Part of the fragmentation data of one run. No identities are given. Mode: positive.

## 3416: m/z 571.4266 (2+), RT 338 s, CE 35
1. 133.085  32%
2. 173.463  100%
3. 177.111  14%
4. 218.594  12%
5. 230.379  13%
6. 348.887  15%
7. 405.806  15%
8. 435.029  14%
9. 535.181  15%
10. 1021.501  13%

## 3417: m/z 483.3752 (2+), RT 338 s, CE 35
1. 133.085  63%
2. 173.455  59%
3. 173.465  100%
4. 177.111  35%
5. 211.254  23%
6. 432.969  20%
7. 458.835  21%
8. 606.266  20%
9. 768.727  22%
10. 787.693  21%

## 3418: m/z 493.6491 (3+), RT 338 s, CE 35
1. 133.085  100%
2. 147.352  31%
3. 147.360  51%
4. 147.380  35%
5. 173.461  58%
6. 177.111  66%
7. 221.137  39%
8. 318.791  41%
9. 408.788  33%
10. 471.793  39%

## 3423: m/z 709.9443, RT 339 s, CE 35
1. 87.044  23%
2. 89.060  100%
3. 102.068  12%
4. 133.086  57%
5. 177.113  31%
6. 180.883  12%
7. 221.138  11%
8. 431.975  12%
9. 495.266  13%
10. 496.270  20%

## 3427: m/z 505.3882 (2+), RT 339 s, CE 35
1. 133.085  99%
2. 173.454  18%
3. 173.462  100%
4. 177.111  50%
5. 221.138  29%
6. 283.173  14%
7. 362.222  20%
8. 503.304  17%
9. 547.334  13%
10. 592.221  13%

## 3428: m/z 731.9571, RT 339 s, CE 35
1. 87.044  26%
2. 89.060  100%
3. 133.086  57%
4. 177.112  39%
5. 245.290  19%
6. 250.829  16%
7. 277.890  16%
8. 382.814  19%
9. 569.337  16%
10. 570.266  20%

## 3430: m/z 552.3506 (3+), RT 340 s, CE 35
1. 147.342  21%
2. 147.352  27%
3. 147.361  29%
4. 147.370  24%
5. 173.463  33%
6. 177.111  52%
7. 199.124  40%
8. 243.150  29%
9. 291.552  21%
10. 535.455  100%

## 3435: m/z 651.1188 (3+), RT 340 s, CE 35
1. 173.457  100%
2. 177.112  75%
3. 234.273  81%
4. 285.438  84%
5. 444.361  89%
6. 452.308  87%
7. 487.751  80%
8. 536.644  88%
9. 979.254  77%
10. 1746.402  90%

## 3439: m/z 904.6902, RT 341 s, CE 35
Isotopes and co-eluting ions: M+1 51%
1. 94.046  36%
2. 99.129  40%
3. 253.107  65%
4. 268.844  63%
5. 486.683  71%
6. 571.544  75%
7. 647.825  65%
8. 702.242  69%
9. 888.673  100%

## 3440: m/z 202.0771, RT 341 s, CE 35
1. 56.010  3%
2. 102.091  4%
3. 115.127  3%
4. 202.077  100%

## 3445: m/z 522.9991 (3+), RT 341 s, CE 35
1. 133.085  51%
2. 173.462  100%
3. 177.111  13%
4. 221.137  17%
5. 231.277  11%
6. 429.365  11%
7. 476.495  10%
8. 536.641  12%
9. 971.223  11%
10. 1250.369  11%

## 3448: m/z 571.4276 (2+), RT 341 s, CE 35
1. 117.090  14%
2. 133.085  57%
3. 173.458  100%
4. 177.111  31%
5. 221.138  14%
6. 221.639  11%
7. 403.471  10%
8. 926.040  13%
9. 983.958  10%
10. 1042.628  11%

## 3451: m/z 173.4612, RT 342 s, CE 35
1. 50.037  100%
2. 99.014  98%
3. 110.065  94%
4. 123.166  96%
5. 160.838  99%
6. 170.807  95%

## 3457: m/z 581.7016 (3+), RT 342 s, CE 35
1. 173.458  100%
2. 177.111  39%
3. 221.138  34%
4. 265.162  27%
5. 537.532  40%
6. 583.759  25%
7. 651.140  22%
8. 879.549  25%
9. 937.752  25%
10. 960.575  23%

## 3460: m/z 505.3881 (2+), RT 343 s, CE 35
1. 133.085  100%
2. 173.457  86%
3. 173.467  33%
4. 177.111  54%
5. 221.137  26%
6. 362.221  32%
7. 486.623  17%
8. 503.306  20%
9. 564.359  16%
10. 591.355  17%

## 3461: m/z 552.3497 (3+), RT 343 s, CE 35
1. 173.459  100%
2. 173.468  18%
3. 177.111  19%
4. 222.599  10%
5. 535.455  34%
6. 662.744  11%
7. 731.456  11%
8. 770.255  11%
9. 916.551  10%
10. 1474.538  12%

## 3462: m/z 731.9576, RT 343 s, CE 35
1. 86.936  15%
2. 87.044  33%
3. 89.060  100%
4. 133.086  74%
5. 177.112  29%
6. 210.784  15%
7. 347.121  15%
8. 367.703  14%
9. 541.529  17%
10. 577.400  14%

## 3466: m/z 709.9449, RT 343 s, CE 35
1. 85.954  11%
2. 87.044  38%
3. 89.060  100%
4. 133.086  68%
5. 177.113  29%
6. 383.142  12%
7. 440.412  11%
8. 496.270  17%
9. 608.516  12%
10. 664.461  31%

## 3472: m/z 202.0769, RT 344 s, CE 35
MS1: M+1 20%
1. 53.894  4%
2. 70.065  11%
3. 86.924  3%
4. 102.091  4%
5. 112.086  4%
6. 145.108  7%
7. 160.905  4%
8. 179.886  3%
9. 184.158  3%
10. 202.077  100%

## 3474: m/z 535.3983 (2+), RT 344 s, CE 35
1. 111.537  5%
2. 112.222  6%
3. 133.085  30%
4. 147.221  8%
5. 173.461  100%
6. 176.582  7%
7. 203.517  8%
8. 231.270  9%
9. 237.731  9%
10. 283.173  12%

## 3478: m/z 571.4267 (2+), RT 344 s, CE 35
1. 133.085  69%
2. 173.457  100%
3. 173.466  57%
4. 177.111  50%
5. 221.137  24%
6. 324.729  15%
7. 489.695  20%
8. 626.711  16%
9. 784.460  14%
10. 1064.672  16%

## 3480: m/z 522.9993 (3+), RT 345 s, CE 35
1. 133.085  46%
2. 173.455  43%
3. 173.464  100%
4. 177.111  37%
5. 199.124  19%
6. 221.137  11%
7. 515.229  10%
8. 546.657  10%
9. 574.181  10%
10. 913.759  11%

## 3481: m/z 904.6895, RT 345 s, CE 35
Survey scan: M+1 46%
1. 93.079  44%
2. 133.085  100%
3. 177.111  51%
4. 203.866  51%
5. 227.284  56%
6. 260.776  53%
7. 289.726  71%
8. 486.342  64%
9. 770.149  66%

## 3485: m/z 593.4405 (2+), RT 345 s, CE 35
1. 133.085  100%
2. 173.458  96%
3. 173.465  64%
4. 285.712  55%
5. 481.084  54%
6. 729.699  57%
7. 901.994  64%
8. 927.685  59%
9. 1123.973  56%
10. 1170.485  54%

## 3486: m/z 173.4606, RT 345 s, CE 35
1. 52.652  9%
2. 54.577  10%
3. 55.182  8%
4. 73.744  8%
5. 78.679  9%
6. 83.331  9%
7. 104.290  8%
8. 117.012  9%
9. 154.015  9%
10. 173.462  100%

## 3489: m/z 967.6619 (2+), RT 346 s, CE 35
1. 173.455  50%
2. 173.464  100%
3. 317.557  14%
4. 443.133  14%
5. 512.408  17%
6. 575.080  15%
7. 593.684  16%
8. 618.094  15%
9. 698.165  15%
10. 898.991  16%

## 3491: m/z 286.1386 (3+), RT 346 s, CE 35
1. 173.455  26%
2. 173.464  91%
3. 187.107  100%
4. 213.855  13%
5. 349.086  14%
6. 416.976  13%
7. 439.643  13%
8. 500.595  13%
9. 502.071  13%
10. 563.377  15%

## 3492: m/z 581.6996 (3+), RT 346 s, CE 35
1. 173.461  100%
2. 177.111  20%
3. 179.039  9%
4. 221.137  19%
5. 335.506  12%
6. 537.533  28%
7. 906.164  11%
8. 1280.385  13%
9. 1300.956  13%
10. 1439.237  12%

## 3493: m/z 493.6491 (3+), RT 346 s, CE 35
1. 133.085  100%
2. 147.351  68%
3. 147.358  69%
4. 147.368  65%
5. 173.462  74%
6. 177.111  77%
7. 243.150  46%
8. 435.586  47%
9. 446.213  44%
10. 568.324  45%

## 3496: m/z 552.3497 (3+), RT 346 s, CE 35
1. 173.461  100%
2. 177.111  25%
3. 221.137  19%
4. 246.572  11%
5. 305.455  12%
6. 492.069  12%
7. 535.455  46%
8. 627.127  11%
9. 841.859  11%
10. 1634.868  13%

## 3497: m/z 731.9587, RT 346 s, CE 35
1. 87.044  38%
2. 89.060  100%
3. 102.067  13%
4. 133.086  74%
5. 177.113  29%
6. 221.139  17%
7. 323.730  12%
8. 471.774  12%
9. 529.865  11%
10. 624.385  11%

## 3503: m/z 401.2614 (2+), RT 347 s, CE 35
1. 89.059  83%
2. 147.334  54%
3. 147.342  69%
4. 147.351  73%
5. 147.361  81%
6. 147.370  65%
7. 147.379  59%
8. 173.460  100%
9. 234.299  50%
10. 449.152  50%

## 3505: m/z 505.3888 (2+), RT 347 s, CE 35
1. 133.085  72%
2. 173.463  100%
3. 177.111  34%
4. 201.172  11%
5. 221.137  27%
6. 362.222  34%
7. 503.303  13%
8. 546.033  11%
9. 547.332  15%
10. 626.560  11%

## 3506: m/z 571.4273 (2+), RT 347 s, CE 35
1. 133.085  61%
2. 173.460  100%
3. 177.111  29%
4. 205.663  9%
5. 243.651  10%
6. 296.770  9%
7. 408.489  10%
8. 485.297  10%
9. 493.723  11%
10. 949.721  13%

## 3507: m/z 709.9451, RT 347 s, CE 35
1. 87.044  19%
2. 89.060  100%
3. 133.086  70%
4. 177.112  25%
5. 180.124  13%
6. 239.126  13%
7. 496.270  22%
8. 560.819  12%
9. 608.395  13%
10. 664.457  24%

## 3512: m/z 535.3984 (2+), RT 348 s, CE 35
1. 133.085  44%
2. 173.459  100%
3. 177.111  18%
4. 354.933  13%
5. 354.958  11%
6. 471.796  13%
7. 538.670  14%
8. 551.270  13%
9. 638.000  12%
10. 724.559  11%

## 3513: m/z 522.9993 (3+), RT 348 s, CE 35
1. 133.085  47%
2. 173.455  43%
3. 173.464  100%
4. 177.111  30%
5. 196.919  11%
6. 221.137  26%
7. 289.910  11%
8. 452.819  12%
9. 1031.584  13%
10. 1458.471  14%

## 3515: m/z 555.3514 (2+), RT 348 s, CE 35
1. 133.085  100%
2. 147.358  49%
3. 147.368  43%
4. 173.459  53%
5. 177.111  49%
6. 262.969  27%
7. 325.507  27%
8. 340.608  26%
9. 621.880  30%
10. 894.499  34%

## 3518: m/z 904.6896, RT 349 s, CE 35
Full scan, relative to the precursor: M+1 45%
1. 133.085  100%
2. 184.124  51%
3. 187.182  51%
4. 274.234  58%
5. 286.123  62%
6. 349.684  62%
7. 437.669  61%
8. 555.407  58%
9. 729.095  66%
10. 888.657  89%

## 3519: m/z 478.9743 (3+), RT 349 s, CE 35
1. 124.895  9%
2. 133.085  43%
3. 156.205  9%
4. 161.700  12%
5. 162.894  12%
6. 167.090  10%
7. 173.458  100%
8. 217.377  13%
9. 445.952  15%
10. 461.562  13%

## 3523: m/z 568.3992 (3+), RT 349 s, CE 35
1. 173.461  100%
2. 177.111  11%
3. 221.138  15%
4. 244.666  11%
5. 283.174  12%
6. 317.446  12%
7. 331.905  12%
8. 551.449  21%
9. 679.157  12%
10. 1430.338  11%

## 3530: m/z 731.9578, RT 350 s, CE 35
1. 87.044  24%
2. 89.060  100%
3. 133.086  71%
4. 140.002  12%
5. 152.020  12%
6. 177.112  21%
7. 184.867  12%
8. 221.138  13%
9. 256.129  13%
10. 308.188  11%

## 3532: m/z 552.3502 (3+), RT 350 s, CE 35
1. 147.344  24%
2. 147.353  34%
3. 147.362  30%
4. 147.371  25%
5. 173.461  46%
6. 177.111  71%
7. 221.137  32%
8. 388.791  24%
9. 535.454  100%
10. 1222.566  21%

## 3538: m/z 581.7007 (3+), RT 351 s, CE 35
1. 147.344  64%
2. 147.352  100%
3. 147.361  87%
4. 147.378  48%
5. 173.458  62%
6. 177.111  70%
7. 199.123  51%
8. 282.278  84%
9. 345.576  50%
10. 465.349  45%

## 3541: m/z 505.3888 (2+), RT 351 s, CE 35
1. 133.085  85%
2. 173.458  100%
3. 173.467  27%
4. 177.111  36%
5. 221.138  25%
6. 294.285  14%
7. 340.209  18%
8. 362.221  24%
9. 591.355  19%
10. 918.252  17%

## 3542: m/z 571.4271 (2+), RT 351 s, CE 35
1. 133.085  100%
2. 173.459  36%
3. 177.111  34%
4. 221.137  27%
5. 428.762  16%
6. 437.275  15%
7. 461.308  17%
8. 563.414  25%
9. 581.217  14%
10. 714.336  15%

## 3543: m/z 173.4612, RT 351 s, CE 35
1. 71.938  80%
2. 75.904  78%
3. 79.025  90%
4. 86.060  100%
5. 114.923  83%
6. 118.922  79%
7. 125.095  84%

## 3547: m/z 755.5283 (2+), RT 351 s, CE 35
1. 133.085  24%
2. 173.458  100%
3. 173.468  18%
4. 177.111  19%
5. 221.137  11%
6. 318.930  11%
7. 406.091  11%
8. 861.773  12%
9. 1181.754  12%
10. 1260.415  11%

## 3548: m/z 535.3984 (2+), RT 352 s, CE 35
1. 133.085  42%
2. 173.455  28%
3. 173.464  100%
4. 177.111  11%
5. 177.613  11%
6. 199.124  11%
7. 292.036  10%
8. 363.784  14%
9. 397.279  12%
10. 435.608  11%

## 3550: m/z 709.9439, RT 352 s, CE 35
1. 87.044  21%
2. 89.060  100%
3. 118.081  15%
4. 133.086  44%
5. 221.138  14%
6. 496.271  27%
7. 531.855  18%
8. 647.523  15%
9. 664.458  28%
10. 669.795  15%

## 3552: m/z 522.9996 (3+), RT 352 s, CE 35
1. 133.085  72%
2. 173.464  100%
3. 177.111  34%
4. 199.125  18%
5. 219.465  15%
6. 221.137  23%
7. 320.592  14%
8. 325.899  15%
9. 749.464  19%
10. 1162.806  16%

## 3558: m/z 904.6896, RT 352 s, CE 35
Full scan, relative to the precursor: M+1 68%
1. 144.115  63%
2. 150.139  62%
3. 203.050  81%
4. 251.072  75%
5. 263.997  73%
6. 311.852  92%
7. 553.410  96%
8. 572.043  85%
9. 792.877  80%
10. 799.634  100%

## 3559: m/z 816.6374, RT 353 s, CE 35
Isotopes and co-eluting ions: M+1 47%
1. 89.059  84%
2. 103.978  49%
3. 133.085  100%
4. 147.006  58%
5. 156.083  50%
6. 162.066  54%
7. 162.180  51%
8. 229.137  66%
9. 351.933  66%
10. 407.986  65%

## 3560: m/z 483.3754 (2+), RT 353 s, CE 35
1. 133.085  78%
2. 173.458  100%
3. 177.111  28%
4. 220.134  19%
5. 283.175  38%
6. 284.177  20%
7. 285.176  20%
8. 672.316  23%
9. 845.055  21%
10. 901.921  23%

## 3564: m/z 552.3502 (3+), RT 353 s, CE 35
1. 173.459  100%
2. 175.096  9%
3. 177.111  23%
4. 181.980  9%
5. 199.124  14%
6. 221.137  22%
7. 341.837  10%
8. 390.677  12%
9. 535.455  38%
10. 1317.058  9%

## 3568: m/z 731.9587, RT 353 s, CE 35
1. 87.044  21%
2. 89.060  100%
3. 127.861  11%
4. 133.086  56%
5. 166.846  12%
6. 177.113  36%
7. 222.005  12%
8. 392.134  12%
9. 554.262  12%
10. 592.227  11%

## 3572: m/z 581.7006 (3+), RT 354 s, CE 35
1. 173.462  100%
2. 177.111  18%
3. 199.123  8%
4. 243.150  9%
5. 282.278  12%
6. 307.491  8%
7. 394.787  7%
8. 481.844  8%
9. 526.453  8%
10. 956.077  9%

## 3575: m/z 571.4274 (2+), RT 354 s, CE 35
1. 133.085  71%
2. 173.459  100%
3. 177.111  34%
4. 199.124  15%
5. 221.138  23%
6. 274.154  13%
7. 354.160  12%
8. 362.861  11%
9. 816.649  12%
10. 1080.190  12%

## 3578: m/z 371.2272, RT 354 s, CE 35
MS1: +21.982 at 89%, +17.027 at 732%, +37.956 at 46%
1. 77.073  49%
2. 89.059  100%
3. 133.086  72%
4. 269.925  51%

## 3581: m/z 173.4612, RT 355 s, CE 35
1. 53.015  83%
2. 103.896  92%
3. 112.033  86%
4. 112.883  85%
5. 114.139  95%
6. 138.142  89%
7. 164.962  100%

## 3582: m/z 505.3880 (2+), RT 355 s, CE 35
1. 133.085  68%
2. 173.460  100%
3. 173.468  19%
4. 177.111  31%
5. 221.137  30%
6. 362.220  29%
7. 362.724  24%
8. 542.479  12%
9. 635.386  17%
10. 925.981  12%

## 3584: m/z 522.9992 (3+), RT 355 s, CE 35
1. 133.085  100%
2. 173.459  47%
3. 177.111  42%
4. 199.124  54%
5. 221.138  42%
6. 243.150  19%
7. 294.679  19%
8. 492.655  20%
9. 701.924  21%
10. 768.651  24%

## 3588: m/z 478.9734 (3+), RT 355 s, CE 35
1. 133.085  56%
2. 173.459  100%
3. 173.468  25%
4. 177.111  38%
5. 718.123  14%
6. 752.455  14%
7. 996.557  13%
8. 1148.397  15%
9. 1256.799  15%
10. 1405.633  15%

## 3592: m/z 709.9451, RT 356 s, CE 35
1. 87.044  19%
2. 89.060  100%
3. 133.086  67%
4. 177.113  12%
5. 221.139  19%
6. 336.885  10%
7. 421.964  11%
8. 496.271  13%
9. 632.163  11%
10. 664.455  20%

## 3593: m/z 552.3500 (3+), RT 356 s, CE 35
1. 173.452  32%
2. 173.463  100%
3. 177.111  71%
4. 221.137  41%
5. 283.173  27%
6. 343.321  23%
7. 535.455  95%
8. 774.934  23%
9. 925.448  24%
10. 1576.771  26%

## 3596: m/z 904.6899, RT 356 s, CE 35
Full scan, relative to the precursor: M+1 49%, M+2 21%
1. 133.085  100%
2. 158.077  39%
3. 159.098  40%
4. 163.814  42%
5. 177.111  63%
6. 250.232  51%
7. 518.523  51%
8. 851.577  60%

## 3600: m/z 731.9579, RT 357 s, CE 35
1. 87.044  24%
2. 89.060  100%
3. 123.016  9%
4. 133.086  55%
5. 177.112  22%

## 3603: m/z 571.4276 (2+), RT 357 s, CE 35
1. 117.090  15%
2. 133.085  100%
3. 173.456  67%
4. 173.465  79%
5. 177.111  36%
6. 221.138  38%
7. 307.690  15%
8. 332.208  16%
9. 371.228  17%
10. 526.755  15%

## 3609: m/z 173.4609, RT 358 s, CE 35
1. 51.162  11%
2. 51.649  9%
3. 55.151  11%
4. 56.861  12%
5. 80.538  9%
6. 130.902  10%
7. 132.560  10%
8. 170.874  8%
9. 173.463  100%

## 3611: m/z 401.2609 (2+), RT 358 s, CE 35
1. 89.059  40%
2. 173.455  83%
3. 173.465  100%
4. 179.700  18%
5. 183.557  20%
6. 187.425  19%
7. 245.427  22%
8. 247.584  24%
9. 278.970  21%
10. 412.190  22%

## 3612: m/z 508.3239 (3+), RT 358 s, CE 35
1. 133.085  52%
2. 173.458  100%
3. 173.467  24%
4. 177.111  24%
5. 199.124  10%
6. 221.137  15%
7. 477.509  11%
8. 491.430  42%
9. 653.520  11%
10. 1364.164  12%

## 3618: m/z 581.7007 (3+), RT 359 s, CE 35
1. 173.458  100%
2. 177.111  25%
3. 221.137  15%
4. 282.279  20%
5. 537.534  30%
6. 828.513  16%
7. 884.438  14%
8. 1362.737  14%
9. 1556.861  14%
10. 1611.952  14%

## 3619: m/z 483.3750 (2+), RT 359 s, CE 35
1. 133.085  100%
2. 147.348  42%
3. 147.359  50%
4. 173.460  64%
5. 177.111  40%
6. 199.124  44%
7. 283.174  73%
8. 284.177  39%
9. 340.208  65%
10. 503.308  34%

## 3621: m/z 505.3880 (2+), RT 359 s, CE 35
1. 133.085  68%
2. 173.459  100%
3. 177.111  49%
4. 221.138  15%
5. 341.341  12%
6. 362.221  24%
7. 547.329  17%
8. 642.433  11%
9. 724.876  11%
10. 816.645  11%

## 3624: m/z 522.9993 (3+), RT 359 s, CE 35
1. 133.085  69%
2. 173.454  17%
3. 173.463  100%
4. 177.111  27%
5. 199.124  25%
6. 221.137  14%
7. 273.223  15%
8. 345.467  15%
9. 509.296  14%
10. 535.743  15%

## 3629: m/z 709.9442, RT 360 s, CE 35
1. 87.044  18%
2. 89.060  100%
3. 133.086  53%
4. 177.113  23%
5. 199.125  10%
6. 221.138  12%
7. 256.022  9%
8. 496.272  16%
9. 552.333  11%
10. 664.455  10%

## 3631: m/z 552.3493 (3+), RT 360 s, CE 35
1. 147.340  21%
2. 147.358  32%
3. 147.367  25%
4. 173.461  41%
5. 177.111  77%
6. 199.124  36%
7. 221.137  47%
8. 283.174  26%
9. 535.455  100%
10. 828.498  20%

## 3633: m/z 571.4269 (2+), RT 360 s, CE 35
1. 133.085  72%
2. 134.089  10%
3. 173.461  100%
4. 177.111  21%
5. 221.137  24%
6. 397.243  10%
7. 428.761  11%
8. 563.414  11%
9. 799.593  10%
10. 843.271  11%

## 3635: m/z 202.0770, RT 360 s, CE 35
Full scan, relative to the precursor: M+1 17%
1. 75.066  3%
2. 102.091  5%
3. 120.883  3%
4. 188.078  3%
5. 202.077  100%

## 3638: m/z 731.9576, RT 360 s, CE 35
1. 86.063  11%
2. 87.044  36%
3. 89.060  100%
4. 93.949  12%
5. 133.086  55%
6. 177.112  21%
7. 221.138  26%
8. 327.315  15%
9. 354.285  13%

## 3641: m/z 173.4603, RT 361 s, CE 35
1. 64.074  61%
2. 82.925  68%
3. 86.060  100%
4. 128.994  64%

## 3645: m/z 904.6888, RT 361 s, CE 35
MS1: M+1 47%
1. 95.955  36%
2. 133.085  100%
3. 192.821  52%
4. 256.154  52%
5. 311.246  51%
6. 313.266  52%
7. 380.716  62%
8. 632.856  60%
9. 686.586  55%
10. 888.666  80%

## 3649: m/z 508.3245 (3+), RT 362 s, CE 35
1. 133.085  85%
2. 173.456  73%
3. 173.465  89%
4. 177.111  43%
5. 199.124  20%
6. 221.137  27%
7. 251.663  20%
8. 491.430  100%
9. 758.397  19%
10. 1207.207  21%

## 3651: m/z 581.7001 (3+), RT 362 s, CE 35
1. 173.459  100%
2. 177.111  36%
3. 221.138  23%
4. 243.150  19%
5. 397.241  13%
6. 537.532  23%
7. 548.743  14%
8. 665.389  13%
9. 1107.596  15%
10. 1603.603  14%

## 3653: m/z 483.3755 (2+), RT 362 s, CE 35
1. 133.085  100%
2. 147.350  31%
3. 147.360  51%
4. 147.369  39%
5. 147.389  32%
6. 173.458  37%
7. 222.140  32%
8. 283.174  72%
9. 584.227  36%
10. 632.667  34%

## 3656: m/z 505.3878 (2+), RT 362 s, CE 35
1. 133.085  100%
2. 173.455  52%
3. 173.464  96%
4. 177.111  44%
5. 199.124  18%
6. 221.137  41%
7. 265.163  18%
8. 362.222  39%
9. 362.724  27%
10. 498.066  18%

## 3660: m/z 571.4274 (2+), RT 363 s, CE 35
1. 133.085  97%
2. 173.459  100%
3. 177.111  41%
4. 221.137  22%
5. 306.487  13%
6. 653.414  15%
7. 768.466  13%
8. 861.669  18%
9. 905.685  16%
10. 993.750  15%

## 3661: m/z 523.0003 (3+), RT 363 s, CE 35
1. 133.085  86%
2. 173.457  100%
3. 173.466  37%
4. 177.111  39%
5. 199.125  20%
6. 221.137  35%
7. 243.150  30%
8. 732.510  18%
9. 1266.843  20%
10. 1474.567  20%

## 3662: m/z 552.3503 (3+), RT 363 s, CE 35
1. 173.455  30%
2. 173.464  67%
3. 177.111  56%
4. 199.124  23%
5. 283.173  22%
6. 535.454  100%
7. 535.497  27%
8. 927.384  21%
9. 934.927  19%
10. 1141.099  20%

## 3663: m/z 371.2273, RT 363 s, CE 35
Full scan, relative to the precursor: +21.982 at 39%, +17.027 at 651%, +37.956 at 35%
1. 89.059  100%
2. 115.110  34%
3. 251.068  35%
4. 367.145  46%

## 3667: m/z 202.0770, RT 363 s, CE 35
1. 53.574  3%
2. 89.946  3%
3. 106.766  3%
4. 109.790  3%
5. 173.457  7%
6. 173.465  6%
7. 179.361  3%
8. 185.654  3%
9. 194.096  3%
10. 202.077  100%

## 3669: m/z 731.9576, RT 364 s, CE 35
1. 87.044  32%
2. 89.060  100%
3. 133.086  67%
4. 141.951  15%
5. 221.138  23%
6. 308.995  12%
7. 334.980  12%
8. 504.458  13%
9. 527.411  15%
10. 652.999  11%

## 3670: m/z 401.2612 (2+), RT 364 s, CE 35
1. 89.059  87%
2. 133.085  84%
3. 147.355  85%
4. 147.364  60%
5. 147.374  71%
6. 173.461  100%
7. 383.528  54%
8. 404.292  47%
9. 430.787  52%
10. 541.345  46%

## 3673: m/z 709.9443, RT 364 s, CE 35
1. 87.044  31%
2. 89.060  100%
3. 133.086  64%
4. 134.090  10%
5. 177.113  25%
6. 199.126  12%
7. 221.139  22%
8. 466.553  10%
9. 496.269  11%
10. 664.457  15%

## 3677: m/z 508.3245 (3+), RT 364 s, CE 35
1. 133.085  42%
2. 173.462  100%
3. 177.111  27%
4. 199.124  13%
5. 221.137  17%
6. 239.148  9%
7. 328.732  10%
8. 491.429  43%
9. 564.846  11%
10. 1155.488  11%

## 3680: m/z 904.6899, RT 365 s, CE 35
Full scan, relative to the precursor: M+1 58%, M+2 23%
1. 133.086  88%
2. 244.784  75%
3. 254.154  79%
4. 482.753  91%
5. 487.790  90%
6. 501.906  88%
7. 530.842  92%
8. 649.436  100%
9. 662.944  99%
10. 854.378  90%

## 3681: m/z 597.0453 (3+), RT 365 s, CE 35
1. 147.339  44%
2. 147.355  57%
3. 147.365  40%
4. 147.373  44%
5. 173.461  50%
6. 177.111  72%
7. 221.137  41%
8. 579.481  100%
9. 580.485  48%
10. 1128.894  37%

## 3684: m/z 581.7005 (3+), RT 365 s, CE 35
1. 173.456  100%
2. 173.466  71%
3. 177.111  25%
4. 221.137  43%
5. 282.277  22%
6. 326.636  17%
7. 510.732  23%
8. 750.123  18%
9. 801.744  17%
10. 915.807  21%

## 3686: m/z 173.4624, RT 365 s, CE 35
1. 53.032  38%
2. 70.888  41%
3. 78.921  42%
4. 86.059  100%
5. 88.086  43%
6. 140.011  48%

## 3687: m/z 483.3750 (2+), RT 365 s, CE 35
1. 133.085  100%
2. 147.351  54%
3. 147.360  55%
4. 147.370  41%
5. 173.460  83%
6. 177.111  47%
7. 221.137  58%
8. 366.350  40%
9. 587.795  40%
10. 897.842  50%

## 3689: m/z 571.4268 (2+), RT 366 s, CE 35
1. 133.085  71%
2. 134.089  13%
3. 173.454  21%
4. 173.463  100%
5. 177.111  34%
6. 192.331  10%
7. 221.138  9%
8. 258.229  10%
9. 331.375  10%
10. 545.350  9%

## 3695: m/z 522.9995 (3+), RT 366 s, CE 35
1. 133.085  86%
2. 146.179  12%
3. 173.459  100%
4. 177.111  40%
5. 221.137  44%
6. 247.271  11%
7. 283.175  14%
8. 755.594  12%
9. 916.237  15%
10. 1268.047  14%

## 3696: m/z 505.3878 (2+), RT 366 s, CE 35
1. 131.070  20%
2. 133.085  87%
3. 173.458  100%
4. 173.466  23%
5. 177.111  41%
6. 221.138  22%
7. 362.722  29%
8. 503.306  21%
9. 608.383  17%
10. 927.853  15%

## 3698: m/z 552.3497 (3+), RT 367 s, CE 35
1. 173.458  100%
2. 173.467  27%
3. 177.111  41%
4. 199.125  18%
5. 221.137  26%
6. 283.174  15%
7. 535.455  51%
8. 607.871  14%
9. 1123.457  15%
10. 1204.662  16%

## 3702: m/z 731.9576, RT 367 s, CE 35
1. 87.044  21%
2. 89.060  100%
3. 121.065  10%
4. 133.086  94%
5. 173.845  11%
6. 177.112  32%
7. 221.139  12%
8. 243.152  11%
9. 283.175  14%
10. 387.455  12%

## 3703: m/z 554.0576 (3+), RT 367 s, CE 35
1. 158.976  51%
2. 173.459  90%
3. 177.111  100%
4. 221.138  59%
5. 332.993  51%
6. 355.069  97%
7. 548.929  52%
8. 557.839  58%
9. 844.213  56%
10. 948.763  59%

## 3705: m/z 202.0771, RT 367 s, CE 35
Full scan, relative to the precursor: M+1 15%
1. 94.997  3%
2. 191.862  3%
3. 202.077  100%

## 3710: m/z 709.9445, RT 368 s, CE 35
1. 87.044  29%
2. 89.060  100%
3. 133.086  67%
4. 177.113  26%
5. 238.122  9%
6. 246.174  8%
7. 496.272  10%
8. 549.820  9%
9. 664.459  20%
10. 697.428  10%

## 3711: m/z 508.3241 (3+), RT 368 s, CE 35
1. 133.085  100%
2. 147.352  33%
3. 147.361  38%
4. 147.370  24%
5. 173.462  30%
6. 177.111  55%
7. 221.137  28%
8. 491.429  67%
9. 1312.100  22%
10. 1452.935  18%

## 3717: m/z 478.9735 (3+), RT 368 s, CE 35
1. 133.085  100%
2. 147.354  23%
3. 147.363  33%
4. 147.372  32%
5. 173.463  27%
6. 177.111  49%
7. 199.124  32%
8. 221.137  26%
9. 897.518  23%
10. 1345.407  26%

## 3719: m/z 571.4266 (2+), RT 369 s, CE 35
1. 117.091  9%
2. 133.085  58%
3. 134.089  8%
4. 173.459  100%
5. 177.111  32%
6. 221.137  10%
7. 470.641  8%
8. 563.416  10%
9. 635.153  8%
10. 891.229  8%

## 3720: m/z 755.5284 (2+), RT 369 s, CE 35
1. 133.085  27%
2. 173.457  100%
3. 173.467  32%
4. 177.111  25%
5. 303.499  10%
6. 375.603  11%
7. 471.833  10%
8. 748.021  13%
9. 1050.128  10%
10. 1389.695  10%

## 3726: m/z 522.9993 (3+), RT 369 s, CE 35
1. 133.085  75%
2. 173.454  22%
3. 173.463  100%
4. 177.111  35%
5. 199.124  23%
6. 221.137  27%
7. 258.525  15%
8. 1228.380  14%
9. 1506.322  17%
10. 1520.761  15%

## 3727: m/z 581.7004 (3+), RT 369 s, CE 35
1. 173.459  100%
2. 177.111  19%
3. 221.137  11%
4. 229.650  7%
5. 435.364  7%
6. 677.656  7%
7. 1062.078  9%
8. 1108.840  8%
9. 1173.567  7%
10. 1490.879  7%

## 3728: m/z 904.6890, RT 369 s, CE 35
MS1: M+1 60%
1. 133.085  100%
2. 329.179  71%
3. 331.656  60%
4. 337.232  69%
5. 392.388  68%
6. 410.173  63%
7. 507.077  65%
8. 537.470  68%
9. 543.207  64%
10. 888.671  93%

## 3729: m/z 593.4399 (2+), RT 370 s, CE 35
1. 133.085  100%
2. 147.351  48%
3. 147.360  78%
4. 147.370  50%
5. 147.380  49%
6. 173.458  82%
7. 177.112  57%
8. 292.282  45%
9. 491.757  47%
10. 572.175  44%

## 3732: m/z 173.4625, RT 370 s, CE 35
1. 56.626  49%
2. 56.968  51%
3. 58.008  47%
4. 88.508  52%
5. 107.591  55%
6. 110.611  55%
7. 114.459  53%
8. 123.739  51%
9. 173.464  100%

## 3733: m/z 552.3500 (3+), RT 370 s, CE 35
1. 173.459  100%
2. 177.111  30%
3. 199.124  16%
4. 220.773  12%
5. 221.138  32%
6. 243.151  12%
7. 283.173  19%
8. 479.515  11%
9. 535.455  60%
10. 1287.583  12%

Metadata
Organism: Homo sapiens
Acquired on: Obitrap ID-X Tribrid
Study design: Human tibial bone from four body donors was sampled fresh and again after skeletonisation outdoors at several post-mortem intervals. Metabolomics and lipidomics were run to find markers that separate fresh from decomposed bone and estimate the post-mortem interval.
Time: 219 days post-mortem
Clinical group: deceased body donor
Method: HILIC, positive ESI, metabolomics
Decomposition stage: Skeletonised
Material: tibial bone
Title: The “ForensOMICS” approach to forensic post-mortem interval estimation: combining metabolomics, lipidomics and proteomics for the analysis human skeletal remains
